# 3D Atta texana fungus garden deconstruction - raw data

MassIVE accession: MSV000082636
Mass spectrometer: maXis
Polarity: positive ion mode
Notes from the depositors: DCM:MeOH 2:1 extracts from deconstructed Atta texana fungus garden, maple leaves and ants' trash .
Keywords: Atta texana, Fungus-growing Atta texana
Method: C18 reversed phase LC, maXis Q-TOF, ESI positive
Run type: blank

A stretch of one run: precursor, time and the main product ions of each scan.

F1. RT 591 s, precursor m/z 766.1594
strong (>30%): 766.157
medium (5-30%): 223.059 225.057 299.056 300.061 301.060 355.068 357.065 359.026 417.036

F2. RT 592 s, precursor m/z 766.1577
strong (>30%): 766.157
medium (5-30%): 167.052 225.053 299.060 300.064 301.055 303.065 355.066 417.039 434.073

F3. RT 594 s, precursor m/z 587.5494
strong (>30%): 587.547
medium (5-30%): 211.908
weak (<5%): 153.083 184.885 518.461

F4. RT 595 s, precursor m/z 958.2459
strong (>30%): 167.052 239.091 299.061 355.069 357.064 543.120 544.120 608.988 609.987 610.988

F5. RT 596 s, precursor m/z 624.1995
strong (>30%): 622.028
medium (5-30%): 477.987 540.007
weak (<5%): 331.952 393.968 413.968 415.969 455.987 541.006 558.018

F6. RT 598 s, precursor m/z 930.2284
strong (>30%): 930.228
medium (5-30%): 167.053 239.093 299.061 355.067 356.070 357.065 359.025 361.028 373.097

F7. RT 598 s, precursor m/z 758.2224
strong (>30%): 167.053 239.093 299.060 359.027
medium (5-30%): 225.041 300.061 355.069 360.028 415.036 429.088

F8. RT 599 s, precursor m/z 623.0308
strong (>30%): 477.991 540.001 558.012 623.027
medium (5-30%): 331.949 351.961 393.972 455.976 475.988 541.000

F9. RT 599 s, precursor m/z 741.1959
strong (>30%): 167.054 225.042 299.061 359.030
medium (5-30%): 239.094 300.063 301.062 344.973 355.070 415.037

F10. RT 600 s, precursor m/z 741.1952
strong (>30%): 167.053 225.041 239.094 299.060 359.025
medium (5-30%): 300.061 344.979 355.065 360.029 415.034

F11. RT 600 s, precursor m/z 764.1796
strong (>30%): 167.053 225.041 239.092 299.060 300.061 301.058 302.058 359.027 361.026 764.178

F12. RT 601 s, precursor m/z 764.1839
strong (>30%): 167.053 225.039 239.093 299.060 300.060 301.058 359.027 360.027 361.024 764.177

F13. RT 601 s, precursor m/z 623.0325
strong (>30%): 475.991 477.987 540.007 558.017 623.033
medium (5-30%): 331.953 393.968 413.976 415.972 455.984

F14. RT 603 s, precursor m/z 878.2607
strong (>30%): 167.053 239.092 240.093 299.059 355.067 475.007 478.964 637.095
medium (5-30%): 241.090 549.023

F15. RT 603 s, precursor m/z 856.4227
strong (>30%): 372.879 373.885 390.891 396.917 414.929 438.965 456.972
medium (5-30%): 374.875 416.923 481.007

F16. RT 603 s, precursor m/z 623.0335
strong (>30%): 393.968 477.991 540.006 623.036
medium (5-30%): 289.949 331.955 413.976 455.990 475.991 558.022

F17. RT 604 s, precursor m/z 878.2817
strong (>30%): 167.052 239.092 299.061 415.031 637.091
medium (5-30%): 225.039 240.096 475.001 478.960 549.024

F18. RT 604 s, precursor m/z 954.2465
strong (>30%): 167.053 239.094 299.059 594.942 608.998 684.006 771.079
medium (5-30%): 135.019 359.030 683.003

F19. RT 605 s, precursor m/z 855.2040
strong (>30%): 167.052 855.203
medium (5-30%): 149.039 221.085 239.096 241.092 299.061 301.059 355.066 359.036

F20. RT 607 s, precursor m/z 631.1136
strong (>30%): 631.113
medium (5-30%): 245.155 606.886
weak (<5%): 222.076 236.166 251.082 251.128 263.180 263.236 310.146

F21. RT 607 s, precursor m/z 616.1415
strong (>30%): 167.053 239.092 240.094 241.091 287.006 301.058 356.068 357.066 358.067 616.138

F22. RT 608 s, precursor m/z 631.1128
strong (>30%): 631.114
weak (<5%): 177.122 205.186 235.087 239.135 281.034 292.296 435.245 462.149 629.395

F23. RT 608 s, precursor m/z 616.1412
strong (>30%): 167.053 239.092 240.094 241.090 287.006 301.058 356.069 357.065 358.067 616.138

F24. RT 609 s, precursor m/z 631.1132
strong (>30%): 631.111
weak (<5%): 219.175 285.249 286.001 343.012 375.203 391.205 479.296

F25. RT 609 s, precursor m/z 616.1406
strong (>30%): 239.093 240.094 241.090 287.004 300.060 301.058 356.071 357.067 358.067 616.140

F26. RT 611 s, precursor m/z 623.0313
strong (>30%): 393.969 475.994 477.989 540.003 623.035
medium (5-30%): 331.954 413.976 415.969 455.984 558.019

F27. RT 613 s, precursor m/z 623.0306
strong (>30%): 477.988 540.006 623.031
medium (5-30%): 237.076 393.968 413.971 455.989 475.995 541.003 558.016

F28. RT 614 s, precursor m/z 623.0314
strong (>30%): 540.005 623.031
medium (5-30%): 331.957 393.970 413.976 415.970 455.985 475.993 477.991 558.016

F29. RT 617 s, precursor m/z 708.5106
strong (>30%): 495.265 496.268 551.327 552.332 607.389 608.394 663.453
medium (5-30%): 439.202 553.334 664.457

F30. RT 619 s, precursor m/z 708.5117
strong (>30%): 495.266 551.329 552.333 607.392 663.455
medium (5-30%): 439.203 496.270 497.272 608.397 664.460

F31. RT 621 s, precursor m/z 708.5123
strong (>30%): 495.264 551.329 607.392 663.449
medium (5-30%): 439.200 496.265 552.331 553.319 608.396 664.453

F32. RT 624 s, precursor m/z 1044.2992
strong (>30%): 167.053 239.095
medium (5-30%): 225.040 299.057 534.966 594.930 668.956 670.954 683.007 771.072

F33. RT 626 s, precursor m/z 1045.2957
strong (>30%): 167.051 221.083 239.092
medium (5-30%): 225.041 299.063 355.070 594.943 668.955 669.961 757.025

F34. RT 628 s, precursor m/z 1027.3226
strong (>30%): 467.100 541.119 542.121 543.117
medium (5-30%): 355.071 359.025 433.080 507.092 615.137 616.139

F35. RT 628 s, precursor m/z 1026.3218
strong (>30%): 355.070 467.104 541.121 542.127 543.121 615.137
medium (5-30%): 359.026 371.101 468.102 507.093

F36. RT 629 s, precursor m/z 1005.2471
strong (>30%): 355.068 357.065 1003.244 1005.244
medium (5-30%): 299.061 356.069 358.066 371.099 373.096 431.085

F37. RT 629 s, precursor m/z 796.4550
strong (>30%): 294.904 336.950 354.962 378.998 397.013
medium (5-30%): 295.903 296.902 312.915 380.001 439.051

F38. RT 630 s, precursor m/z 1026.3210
strong (>30%): 541.119 542.117
medium (5-30%): 355.066 359.027 371.102 467.102 543.116 615.138 616.138 617.145

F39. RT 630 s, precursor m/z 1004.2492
strong (>30%): 299.059 355.069 356.069 357.067 1004.248
medium (5-30%): 359.027 371.100 372.100 373.095 431.086

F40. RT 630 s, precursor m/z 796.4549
strong (>30%): 294.904 336.954 354.960 397.004
medium (5-30%): 296.903 312.915 313.914 337.948 378.996 379.998

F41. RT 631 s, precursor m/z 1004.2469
strong (>30%): 299.061 355.067 356.069 357.066 359.025 361.024 1004.244
medium (5-30%): 372.101 373.094 431.084

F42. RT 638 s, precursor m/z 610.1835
strong (>30%): 167.053 239.093 285.008 299.060 355.068 356.069
medium (5-30%): 240.094 300.060 303.018 418.993

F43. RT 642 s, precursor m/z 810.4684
strong (>30%): 294.904 336.951 350.968 368.975 393.014 411.019
medium (5-30%): 296.903 312.917 354.961 439.050

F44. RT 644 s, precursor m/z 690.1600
strong (>30%): 167.052 225.041 239.093 357.066 359.027 360.027 361.024 362.026 431.087 690.159

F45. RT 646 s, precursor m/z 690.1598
strong (>30%): 239.093 241.090 357.067 359.028 360.029 361.025 362.024 431.087 432.087 690.161

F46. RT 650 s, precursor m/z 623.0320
strong (>30%): 540.007 558.013 623.033
medium (5-30%): 331.950 351.960 393.971 413.971 415.970 475.987 477.990

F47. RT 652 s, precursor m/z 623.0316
strong (>30%): 393.967 540.003 623.034
medium (5-30%): 353.957 413.972 415.969 455.995 457.982 477.986 558.025

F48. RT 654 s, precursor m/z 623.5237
strong (>30%): 331.954 455.986 475.989 477.989 540.008 623.523
medium (5-30%): 167.053 393.967 415.970 558.021

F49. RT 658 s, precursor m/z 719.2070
strong (>30%): 237.076 239.074
medium (5-30%): 101.056 149.047 238.078 240.079 719.207
weak (<5%): 135.114 149.133 223.071

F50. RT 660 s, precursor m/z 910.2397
strong (>30%): 223.062 299.061 355.068 359.026
medium (5-30%): 285.010 356.068 357.067 371.099 372.098 429.087

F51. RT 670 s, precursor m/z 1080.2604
strong (>30%): 355.067 356.068 357.064 371.101 1077.268 1078.261 1080.263
medium (5-30%): 299.063 361.023 431.089

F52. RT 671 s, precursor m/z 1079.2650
strong (>30%): 299.058 355.069 356.069 357.067 359.030 371.099 373.094 431.086 1077.267 1079.261

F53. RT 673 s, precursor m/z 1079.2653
strong (>30%): 223.062 299.061 355.068 356.069 357.065 359.025 371.100 373.098 1077.272 1079.266

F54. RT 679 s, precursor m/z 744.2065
strong (>30%): 167.054 225.038 239.092 299.060 359.028
medium (5-30%): 281.051 300.065 355.067 360.030 415.038

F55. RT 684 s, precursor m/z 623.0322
strong (>30%): 413.977 415.961 475.993 477.992 540.004 541.014 558.038 623.037
medium (5-30%): 311.948 455.989

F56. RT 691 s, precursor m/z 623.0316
strong (>30%): 477.984 540.010 558.012 623.035
medium (5-30%): 393.971 413.970 415.976 455.987 475.996 621.394

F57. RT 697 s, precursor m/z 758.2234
strong (>30%): 167.053 225.040 239.094 299.062 355.072 359.023 415.031
medium (5-30%): 300.059 344.976 504.106

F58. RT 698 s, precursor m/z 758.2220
strong (>30%): 167.053 239.093 299.061 359.027
medium (5-30%): 225.041 300.060 355.069 360.027 415.036 429.088

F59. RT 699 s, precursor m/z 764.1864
strong (>30%): 167.053 239.093 299.060 300.060 301.059 359.027 360.028 361.025 417.034 764.179

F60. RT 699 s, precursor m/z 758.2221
strong (>30%): 167.053 239.093 299.060 359.027
medium (5-30%): 225.041 300.061 355.068 360.027 415.035 429.087

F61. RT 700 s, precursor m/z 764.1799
strong (>30%): 167.053 239.093 299.061 300.061 301.058 357.068 359.027 360.028 361.026 764.180

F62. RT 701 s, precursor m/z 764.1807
strong (>30%): 167.053 239.093 241.090 299.060 300.060 301.057 359.026 361.025 417.033 764.178

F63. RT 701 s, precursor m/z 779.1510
strong (>30%): 779.149
medium (5-30%): 143.071 175.149 193.149 286.078
weak (<5%): 98.918 291.153 299.065 337.200

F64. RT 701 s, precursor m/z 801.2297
strong (>30%): 167.052 239.094 299.059 300.060 359.026
medium (5-30%): 225.040 355.066 360.026 415.035 429.085

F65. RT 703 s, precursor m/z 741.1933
strong (>30%): 167.053 239.094 299.061 300.060 359.027 415.037
medium (5-30%): 225.040 301.062 344.972 416.035

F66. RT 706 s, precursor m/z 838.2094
strong (>30%): 167.053 225.043 239.093 241.091 299.062 301.056 355.069 356.073 357.065 361.026

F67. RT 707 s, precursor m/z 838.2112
strong (>30%): 167.053 239.092 240.093 299.059 300.061 301.057 355.067 356.070 357.067 838.201

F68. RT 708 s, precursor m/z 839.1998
strong (>30%): 167.054 239.095 241.091 299.061 301.059 355.070 356.069 357.067 837.197 839.195

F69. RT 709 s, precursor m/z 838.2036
strong (>30%): 167.052 239.092 240.094 241.091 299.060 300.062 301.057 355.070 356.069 357.068

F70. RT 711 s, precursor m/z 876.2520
strong (>30%): 237.078
medium (5-30%): 238.079 239.093 299.061 311.097 355.070
weak (<5%): 225.040 285.001 357.070 359.028

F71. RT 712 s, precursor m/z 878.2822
strong (>30%): 237.077
medium (5-30%): 238.079 239.076 311.097
weak (<5%): 181.069 223.062 225.042 299.063 355.069

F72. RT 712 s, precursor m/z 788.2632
strong (>30%): 237.077
medium (5-30%): 238.079 239.078
weak (<5%): 311.096

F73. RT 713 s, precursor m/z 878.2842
strong (>30%): 237.078
medium (5-30%): 238.079 239.075 311.095
weak (<5%): 181.067 223.061 299.060 355.063

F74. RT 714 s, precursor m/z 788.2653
strong (>30%): 237.077
medium (5-30%): 238.079 239.074
weak (<5%): 299.057 311.096

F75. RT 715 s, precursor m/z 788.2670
strong (>30%): 237.077
medium (5-30%): 238.078 239.074
weak (<5%): 240.074 299.062 311.094 355.058

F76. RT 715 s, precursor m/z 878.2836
strong (>30%): 237.078
medium (5-30%): 238.077 239.075 311.098
weak (<5%): 181.068 225.046 301.068 313.095 355.067 385.116

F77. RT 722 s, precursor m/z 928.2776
strong (>30%): 299.062 301.057 355.070 356.068 357.067 358.068 359.025 360.027 361.027 373.097

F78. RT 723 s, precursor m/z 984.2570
strong (>30%): 223.064 299.059 355.070 356.072 357.067 359.027 371.102 429.085
medium (5-30%): 297.081 372.102

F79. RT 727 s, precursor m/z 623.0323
strong (>30%): 477.988 540.005 558.016 623.030
medium (5-30%): 331.952 351.959 393.970 415.972 455.983 475.994

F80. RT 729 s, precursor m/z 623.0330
strong (>30%): 477.987 540.003 558.016 623.033
medium (5-30%): 331.949 393.969 413.976 455.988 475.992 541.009

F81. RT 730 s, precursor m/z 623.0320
strong (>30%): 477.988 540.005 558.016 623.032
medium (5-30%): 393.969 413.974 415.970 455.985 475.992 541.007

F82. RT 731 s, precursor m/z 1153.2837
strong (>30%): 355.068 1151.284 1153.282
medium (5-30%): 299.060 356.070 357.067 371.101 372.103 373.096 429.085

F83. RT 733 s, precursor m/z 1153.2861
strong (>30%): 1151.282 1153.280
medium (5-30%): 299.061 355.069 356.066 357.066 371.102 372.102 373.095 431.082

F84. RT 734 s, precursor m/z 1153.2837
strong (>30%): 1151.288 1153.286
medium (5-30%): 226.947 299.062 355.071 357.069 362.927 373.089 374.101 447.121

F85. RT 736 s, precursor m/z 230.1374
strong (>30%): 124.085 148.084 230.138
medium (5-30%): 107.058 131.057 149.071 150.079 172.087 173.083 189.111

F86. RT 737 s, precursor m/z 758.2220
strong (>30%): 167.053 239.093 299.060 359.027
medium (5-30%): 225.041 281.048 300.060 355.069 360.028 415.034

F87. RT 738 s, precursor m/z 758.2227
strong (>30%): 167.053 239.092 299.059 359.026
medium (5-30%): 225.041 300.060 355.069 360.028 415.037 429.087

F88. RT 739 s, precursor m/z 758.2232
strong (>30%): 167.053 239.093 299.059 359.026
medium (5-30%): 225.040 300.061 344.975 355.068 415.034 429.088

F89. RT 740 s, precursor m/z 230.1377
strong (>30%): 124.084 230.137
medium (5-30%): 107.057 148.084 149.081 189.110
weak (<5%): 121.064 125.089 150.073 172.087

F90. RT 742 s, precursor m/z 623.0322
strong (>30%): 477.989 540.005 558.016 623.032
medium (5-30%): 393.968 413.975 415.973 455.988 475.993 541.009

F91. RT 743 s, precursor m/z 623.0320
strong (>30%): 477.990 540.005 558.015 623.032
medium (5-30%): 331.950 393.969 413.975 415.971 455.987 475.993

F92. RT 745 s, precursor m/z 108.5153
strong (>30%): 98.956

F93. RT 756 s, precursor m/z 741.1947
strong (>30%): 167.054 225.041 239.094 299.060 300.057 359.026
medium (5-30%): 149.041 344.972 355.071 415.035

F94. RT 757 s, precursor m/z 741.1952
strong (>30%): 167.052 239.094 299.060 359.028
medium (5-30%): 225.042 281.051 300.063 301.057 355.069 415.034

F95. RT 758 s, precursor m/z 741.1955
strong (>30%): 167.053 225.039 299.060 300.062 359.026
medium (5-30%): 149.044 239.093 281.050 344.974 355.067

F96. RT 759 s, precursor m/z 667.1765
strong (>30%): 622.030
medium (5-30%): 167.053 225.041 239.093 299.059 341.014 355.070 359.027 360.029 623.034

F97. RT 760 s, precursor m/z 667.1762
strong (>30%): 622.029
medium (5-30%): 167.053 225.041 239.091 299.059 359.028 360.029 361.028 540.003 623.031

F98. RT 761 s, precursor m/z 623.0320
strong (>30%): 477.988 540.005 558.016 623.032
medium (5-30%): 331.953 393.969 413.976 415.972 455.986 475.992

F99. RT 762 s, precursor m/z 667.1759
strong (>30%): 359.028 622.031
medium (5-30%): 167.052 225.042 239.091 285.010 355.072 360.029 361.025 623.031

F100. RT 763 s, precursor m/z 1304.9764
strong (>30%): 622.024 683.954 701.964 703.957
medium (5-30%): 685.949 702.967 704.961 713.966 930.141 1304.990

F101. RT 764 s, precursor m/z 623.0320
strong (>30%): 477.989 540.006 558.016 623.031
medium (5-30%): 393.969 413.976 415.972 455.986 475.993 541.008

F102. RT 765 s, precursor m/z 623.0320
strong (>30%): 477.989 540.005 558.016 623.032
medium (5-30%): 331.952 393.969 413.976 415.973 455.987 475.992

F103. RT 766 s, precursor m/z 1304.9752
strong (>30%): 622.028 683.958 701.964 703.964 1304.965
medium (5-30%): 702.964 705.992 711.943 713.939 726.969

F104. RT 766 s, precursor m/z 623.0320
strong (>30%): 477.988 540.005 558.016 623.031
medium (5-30%): 393.969 413.975 415.971 455.986 475.992 541.008

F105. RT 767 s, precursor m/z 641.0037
strong (>30%): 602.020
medium (5-30%): 191.954 237.079 238.083 371.097 420.824 603.032 604.094 622.016 640.998

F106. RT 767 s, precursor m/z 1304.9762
strong (>30%): 701.960 703.957
medium (5-30%): 284.913 622.030 623.030 683.944 685.944 702.972 704.969 1304.984

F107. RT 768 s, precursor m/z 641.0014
strong (>30%): 602.016 603.025
medium (5-30%): 223.083 346.980 437.090 475.270 518.001 538.671 582.066 622.026

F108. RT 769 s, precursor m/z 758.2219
strong (>30%): 167.053 239.093 299.060 359.027
medium (5-30%): 225.040 300.060 301.058 355.070 415.037 429.087

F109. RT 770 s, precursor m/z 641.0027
strong (>30%): 602.022
medium (5-30%): 237.077 238.080 295.095 321.109 341.224 548.739 582.018 603.021 622.023

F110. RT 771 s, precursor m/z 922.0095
strong (>30%): 922.015
medium (5-30%): 173.949 299.057 426.956 602.024 622.028 622.071 641.790 673.367 679.689

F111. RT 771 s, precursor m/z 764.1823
strong (>30%): 167.054 225.041 299.062 300.060 301.058 602.022 677.968 695.975 721.957 764.182

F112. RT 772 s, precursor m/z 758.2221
strong (>30%): 167.052 239.093 299.060 359.028
medium (5-30%): 225.041 300.062 355.068 360.028 415.037 429.088

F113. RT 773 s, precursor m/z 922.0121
strong (>30%): 922.007
medium (5-30%): 119.083 242.910 372.971 490.771 622.027 623.039 625.810 711.907 718.996

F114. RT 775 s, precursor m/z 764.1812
strong (>30%): 239.091 299.059 300.060 301.055 361.029 602.025 677.961 695.975 721.951 764.177

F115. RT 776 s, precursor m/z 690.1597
strong (>30%): 540.002 602.022 690.158
medium (5-30%): 167.053 239.092 357.064 360.025 361.028 520.004 622.040

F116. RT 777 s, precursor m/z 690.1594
strong (>30%): 225.040 241.094 359.028 361.023 362.025 477.987 540.004 602.023 690.164
medium (5-30%): 360.024

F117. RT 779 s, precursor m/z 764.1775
strong (>30%): 167.052 239.094 299.060 300.059 301.060 361.022 677.963 695.977 721.953 764.175

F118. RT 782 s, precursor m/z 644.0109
strong (>30%): 644.013
medium (5-30%): 237.072 424.928 518.008 541.010 551.937 582.013 602.016 603.027 640.997
